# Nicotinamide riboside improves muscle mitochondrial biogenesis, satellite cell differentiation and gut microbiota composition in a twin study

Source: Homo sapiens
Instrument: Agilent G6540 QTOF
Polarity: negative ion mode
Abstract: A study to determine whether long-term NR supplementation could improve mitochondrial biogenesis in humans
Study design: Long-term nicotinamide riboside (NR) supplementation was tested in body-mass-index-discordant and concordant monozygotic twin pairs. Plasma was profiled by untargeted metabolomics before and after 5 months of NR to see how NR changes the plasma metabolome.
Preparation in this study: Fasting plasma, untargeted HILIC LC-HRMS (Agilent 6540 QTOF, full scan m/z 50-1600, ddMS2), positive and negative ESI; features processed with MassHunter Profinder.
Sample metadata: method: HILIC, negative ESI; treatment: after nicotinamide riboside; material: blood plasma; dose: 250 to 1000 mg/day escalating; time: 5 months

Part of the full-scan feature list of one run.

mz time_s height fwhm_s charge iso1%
616.999 29 1.4e3 43 - -
707.002 29 1.4e3 64 - -
795.004 29 1.4e3 13 - -
781.003 29 1.4e3 16 - -
869.005 29 1.3e3 10 - -
218.993 29 2.4e3 4 - -
318.989 29 2.2e3 4 - -
458.994 29 2.1e3 10 - -
306.998 29 1.9e3 10 - -
517.003 29 1.9e3 6 - -
659.004 29 1.5e3 15 - -
647.003 29 1.4e3 42 - -
643.001 29 1.4e3 30 - -
649.003 29 1.3e3 13 - -
213.023 30 1.4e4 2 - -
465.001 30 1.9e3 7 - -
683.001 30 1.5e3 5 - -
620.997 30 1.4e3 36 - -
388.992 30 1.4e3 6 - -
669.003 30 1.4e3 16 - -
348.994 30 1.3e3 8 - -
204.982 31 7.6e3 2 - -
558.996 31 1.6e3 18 - -
732.998 31 1.4e3 7 - -
188.987 31 8.9e3 2 - -
454.995 31 1.5e3 6 - -
693.000 31 1.4e3 51 - -
801.009 31 1.3e3 12 - -
498.994 32 1.3e3 7 - -
187.007 32 5.4e4 2 1 9
419.059 32 4.8e3 2 - -
412.987 32 2.2e3 3 - -
107.050 32 1.6e3 2 - -
314.991 32 1.6e3 15 - -
172.992 33 1.5e4 2 - -
239.093 33 8.9e3 2 - -
506.992 34 1.4e3 6 - -
434.220 34 5.5e4 2 1 29
367.159 34 2.0e4 2 1 21
57.976 34 1.7e3 2 - -
978.986 35 2.2e3 4 - -
504.995 35 1.4e3 6 - -
369.174 35 1.9e4 2 1 19
397.205 36 5.4e3 2 - -
244.987 36 1.7e3 6 - -
508.990 36 1.5e3 4 - -
178.880 37 5.3e3 7 - -
180.879 37 3.1e3 6 - -
581.001 38 1.8e3 39 - -
438.993 38 1.4e3 8 - -
878.588 39 9.2e3 2 1 51
179.057 39 6.9e3 2 - -
318.989 39 1.6e3 4 - -
388.997 39 1.4e3 13 - -
850.560 40 2.7e4 2 1 51
854.590 40 6.7e3 2 1 47
394.988 40 2.0e3 14 - -
374.990 40 1.9e3 8 - -
472.999 40 1.9e3 32 - -
518.996 40 1.7e3 15 - -
322.998 40 1.7e3 6 - -
471.000 40 1.6e3 8 - -
373.000 40 1.6e3 12 - -
520.996 40 1.5e3 40 - -
435.000 40 1.3e3 8 - -
506.996 40 1.3e3 21 - -
137.024 40 2.1e4 2 - -
826.560 40 1.7e4 2 1 46
824.543 40 8.3e3 2 1 46
294.986 40 2.4e3 14 - -
426.992 40 1.9e3 8 - -
306.999 40 1.7e3 9 - -
533.001 40 1.7e3 13 - -
531.001 40 1.6e3 31 - -
505.003 40 1.5e3 10 - -
496.996 40 1.4e3 23 - -
516.998 40 1.4e3 28 - -
528.999 40 1.4e3 17 - -
484.997 40 1.3e3 3 - -
828.574 41 1.2e4 2 1 43
830.590 41 1.0e4 2 1 44
230.989 41 1.8e3 6 - -
400.994 41 1.6e3 17 - -
344.984 41 1.6e3 12 - -
623.000 41 1.5e3 44 - -
576.997 41 1.4e3 34 - -
398.996 41 1.4e3 19 - -
304.994 41 1.4e3 12 - -
330.994 41 1.4e3 8 - -
286.991 41 1.4e3 11 - -
476.996 41 1.3e3 9 - -
470.994 41 1.3e3 18 - -
492.993 41 1.3e3 24 - -
802.560 42 4.4e4 2 1 45
804.572 42 1.7e4 2 1 41
244.989 42 2.9e3 7 - -
800.543 42 2.6e3 2 - -
416.997 42 1.7e3 16 - -
255.087 42 1.7e3 2 - -
619.002 42 1.6e3 20 - -
290.999 42 1.5e3 9 - -
615.003 42 1.4e3 13 - -
296.998 42 1.3e3 7 - -
776.544 42 3.1e3 2 1 47
406.994 42 1.6e3 48 - -
455.005 42 1.5e3 5 - -
178.880 44 2.6e3 6 - -
762.507 44 1.3e3 2 - -
426.989 45 1.5e3 18 - -
536.997 45 1.4e3 19 - -
151.040 45 1.9e3 2 - -
450.994 46 1.4e3 13 - -
464.998 46 1.4e3 27 - -
103.040 46 1.2e4 2 - -
318.990 46 2.1e3 6 - -
446.994 46 1.6e3 10 - -
388.992 46 1.4e3 8 - -
374.992 47 1.6e3 12 - -
432.994 47 1.5e3 4 - -
117.055 48 2.5e3 3 - -
522.995 49 1.3e3 6 - -
165.042 54 1.3e3 5 - -
129.055 55 1.7e4 4 - -
244.987 56 1.5e3 7 - -
61.989 58 1.7e3 2 - -
790.568 58 1.4e3 2 - -
764.554 59 7.2e3 3 1 39
762.539 59 4.7e3 3 1 43
747.564 60 3.4e3 6 1 39
745.549 60 2.8e3 6 1 43
374.991 61 1.8e3 65 - -
446.995 61 1.6e3 20 - -
386.990 61 1.5e3 23 - -
342.991 61 1.4e3 11 - -
112.986 62 5.7e4 4 1 2
103.040 62 1.7e4 4 - -
68.996 62 1.1e4 4 - -
238.078 62 5.2e3 2 - -
244.989 62 3.0e3 5 - -
719.532 62 2.2e3 5 - -
259.001 62 2.2e3 4 - -
118.993 62 1.7e3 4 - -
372.997 62 1.7e3 17 - -
318.991 62 1.6e3 30 - -
601.000 62 1.6e3 17 - -
291.000 62 1.5e3 6 - -
354.993 62 1.5e3 4 - -
524.998 62 1.5e3 24 - -
432.996 62 1.5e3 23 - -
400.997 62 1.5e3 13 - -
434.999 62 1.5e3 5 - -
594.997 62 1.4e3 10 - -
590.994 62 1.4e3 2 - -
480.998 62 1.4e3 9 - -
456.993 62 1.4e3 46 - -
392.991 62 1.4e3 64 - -
420.998 62 1.3e3 23 - -
422.999 62 1.3e3 23 - -
364.996 62 1.3e3 6 - -
615.003 62 1.3e3 9 - -
306.993 62 1.3e3 13 - -
178.051 62 4.3e4 2 - -
162.983 62 3.6e3 6 - -
144.992 62 3.3e3 4 - -
341.001 62 2.2e3 4 - -
130.992 62 1.9e3 4 - -
440.997 62 1.9e3 13 - -
302.995 62 1.8e3 3 - -
334.996 62 1.7e3 7 - -
408.995 62 1.7e3 20 - -
404.998 62 1.7e3 13 - -
434.993 62 1.7e3 20 - -
394.990 62 1.7e3 15 - -
418.996 62 1.6e3 29 - -
268.988 62 1.6e3 20 - -
367.001 62 1.5e3 6 - -
566.996 62 1.5e3 14 - -
450.994 62 1.5e3 7 - -
274.995 62 1.4e3 8 - -
448.996 62 1.4e3 12 - -
280.987 62 1.4e3 6 - -
388.995 62 1.4e3 6 - -
420.991 62 1.4e3 9 - -
180.990 62 1.4e3 5 - -
506.992 62 1.4e3 19 - -
562.999 62 1.4e3 25 - -
322.994 62 1.3e3 32 - -
532.999 62 1.3e3 39 - -
448.308 63 1.9e4 4 1 30
218.989 63 1.8e3 6 - -
517.000 63 1.6e3 6 - -
567.000 63 1.5e3 35 - -
522.998 63 1.5e3 14 - -
430.997 63 1.4e3 12 - -
568.998 63 1.4e3 24 - -
344.991 63 1.4e3 16 - -
604.999 63 1.4e3 28 - -
306.998 63 1.4e3 9 - -
649.001 63 1.3e3 36 - -
438.998 64 1.3e3 37 - -
